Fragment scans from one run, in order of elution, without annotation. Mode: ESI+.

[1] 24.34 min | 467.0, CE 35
#m/z, INTENSITY
450.0, 100
449.1, 58
430.9, 22
448.2, 16
447.1, 7
395.0, 7
372.9, 4

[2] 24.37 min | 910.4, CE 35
#m/z, INTENSITY
892.6, 100
891.9, 62
520.4, 29
795.8, 24
873.7, 19
893.5, 18
502.2, 17
875.5, 17
559.4, 16
719.0, 16

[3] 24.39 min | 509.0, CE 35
#m/z, INTENSITY
489.0, 100
491.1, 54
490.2, 26
492.1, 18
438.1, 13
472.9, 8
465.1, 7
415.0, 7
475.7, 7
395.1, 5

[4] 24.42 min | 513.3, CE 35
#m/z, INTENSITY
495.1, 100
496.3, 98
339.2, 30
268.1, 28
311.1, 26
453.4, 25
175.1, 23
479.2, 17
494.1, 15
476.9, 12

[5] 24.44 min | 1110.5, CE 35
#m/z, INTENSITY
513.4, 100
1092.5, 6

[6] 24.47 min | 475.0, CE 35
#m/z, INTENSITY
458.0, 100
456.9, 53
456.2, 16
295.8, 14
266.1, 13
438.9, 13
431.1, 10
298.0, 9
430.0, 7
381.0, 6

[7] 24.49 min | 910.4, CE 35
#m/z, INTENSITY
892.6, 100
891.7, 66
520.2, 27
795.8, 23
873.5, 18
502.3, 14
784.5, 13
890.0, 12
559.2, 12
619.5, 12

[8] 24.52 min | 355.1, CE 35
#m/z, INTENSITY
267.0, 100
337.0, 56
336.3, 16
284.8, 14
338.0, 11
311.1, 7
319.0, 6
270.2, 5
335.0, 5
308.9, 5

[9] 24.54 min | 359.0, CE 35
#m/z, INTENSITY
341.0, 100
340.4, 28
342.2, 19
175.1, 12
323.1, 10
324.2, 8
327.0, 6
314.4, 6
315.2, 6
358.8, 5

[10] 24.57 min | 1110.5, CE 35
#m/z, INTENSITY
513.4, 100
1091.7, 5
1092.6, 5

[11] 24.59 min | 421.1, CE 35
#m/z, INTENSITY
210.0, 100
403.0, 60
403.9, 42
402.3, 12
377.1, 6
420.9, 5
326.9, 5
376.5, 5
385.0, 5
392.7, 5

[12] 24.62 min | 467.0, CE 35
#m/z, INTENSITY
450.1, 100
449.2, 58
448.5, 27
431.0, 21
447.1, 10
395.1, 9
373.1, 6
422.9, 5
357.9, 5

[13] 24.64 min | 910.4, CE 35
#m/z, INTENSITY
892.4, 100
891.5, 23
873.9, 22
795.6, 21
893.5, 21
875.3, 16
736.2, 13
619.4, 13
796.5, 12
502.2, 11

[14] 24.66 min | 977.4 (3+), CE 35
#m/z, INTENSITY
885.2, 100
1064.2, 54
1063.5, 42
1143.1, 21
1178.2, 19
1099.4, 18
1142.5, 16
959.9, 15
805.4, 13
1213.9, 11

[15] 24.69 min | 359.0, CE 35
#m/z, INTENSITY
341.0, 100
340.2, 17
175.0, 10
342.1, 9
315.0, 8
359.0, 8
338.9, 6
323.1, 6
265.0, 6
324.2, 6

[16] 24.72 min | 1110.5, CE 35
#m/z, INTENSITY
513.4, 100
1092.6, 7
1091.6, 5

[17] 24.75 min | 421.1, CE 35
#m/z, INTENSITY
210.0, 100
402.8, 73
404.0, 44
377.0, 11
401.0, 7
420.7, 6
377.9, 4
384.9, 4

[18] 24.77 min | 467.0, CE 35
#m/z, INTENSITY
450.0, 100
449.2, 61
448.4, 23
431.0, 22
395.0, 13
447.1, 8
422.9, 6
373.0, 4
435.1, 4

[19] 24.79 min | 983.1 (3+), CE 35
#m/z, INTENSITY
1305.7, 100
870.5, 94
816.7, 67
1158.3, 67
679.8, 56
772.9, 52
1305.0, 51
772.3, 50
871.1, 42
1224.4, 38

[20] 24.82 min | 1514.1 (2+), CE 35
#m/z, INTENSITY
1474.0, 100
1386.0, 22
1305.1, 18

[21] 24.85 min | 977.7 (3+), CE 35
#m/z, INTENSITY
885.2, 100
1063.7, 78
1142.8, 43
959.3, 27
1099.3, 24
1213.8, 22
878.9, 22
884.4, 22
958.5, 17
1178.9, 16

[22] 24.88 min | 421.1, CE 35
#m/z, INTENSITY
210.0, 100
402.9, 81
403.9, 43
376.9, 11
326.8, 6
384.9, 6
421.0, 5
386.0, 4
374.7, 4

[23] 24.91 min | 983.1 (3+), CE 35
#m/z, INTENSITY
1305.3, 100
870.6, 88
772.6, 72
679.9, 54
1158.0, 47
816.5, 35
777.9, 30
723.9, 29
890.6, 27
868.9, 20

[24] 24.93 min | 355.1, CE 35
#m/z, INTENSITY
267.0, 100
337.0, 58
266.4, 16
337.9, 15
285.0, 13
336.3, 9
310.9, 6
319.0, 6
270.1, 6
338.9, 5

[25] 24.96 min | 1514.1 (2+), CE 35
#m/z, INTENSITY
1474.3, 100
1386.1, 13
1224.0, 8
1304.9, 8
1386.8, 7
1305.6, 4

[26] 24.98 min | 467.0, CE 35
#m/z, INTENSITY
449.9, 100
448.9, 61
430.9, 29
448.0, 16
447.0, 10
395.1, 7
373.0, 6
466.9, 5
435.1, 5

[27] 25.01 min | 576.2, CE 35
#m/z, INTENSITY
558.1, 100
557.4, 39
540.0, 26
544.0, 22
462.0, 22
298.1, 16
530.0, 16
413.3, 16
461.2, 16
559.1, 14

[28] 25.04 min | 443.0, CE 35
#m/z, INTENSITY
266.0, 100
426.0, 48
425.1, 32
200.0, 30
265.0, 24
424.2, 17
323.0, 17
336.0, 13
232.0, 10
410.0, 8

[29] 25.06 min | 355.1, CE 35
#m/z, INTENSITY
267.0, 100
337.0, 46
336.4, 15
284.8, 13
338.0, 10
310.9, 7
319.1, 5

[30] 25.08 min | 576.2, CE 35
#m/z, INTENSITY
558.0, 100
539.9, 28
462.0, 26
557.1, 22
559.1, 22
531.2, 17
544.0, 16
298.1, 15
555.8, 15
530.0, 10

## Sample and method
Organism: Homo sapiens
MS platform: Thermo LTQ XL
Study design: In-gel proteomic characterization of pooled exercise-induced sweat to deepen coverage of the sweat protein content. Pooled sweat was separated on two SDS-PAGE gels with different loading (peptide-based vs protein-based), and gel slices were analysed.
This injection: treatment: exercise on treadmill; method: gel loaded with 175ug_Peptide; fraction: gel slice 7; material: sweat
Title: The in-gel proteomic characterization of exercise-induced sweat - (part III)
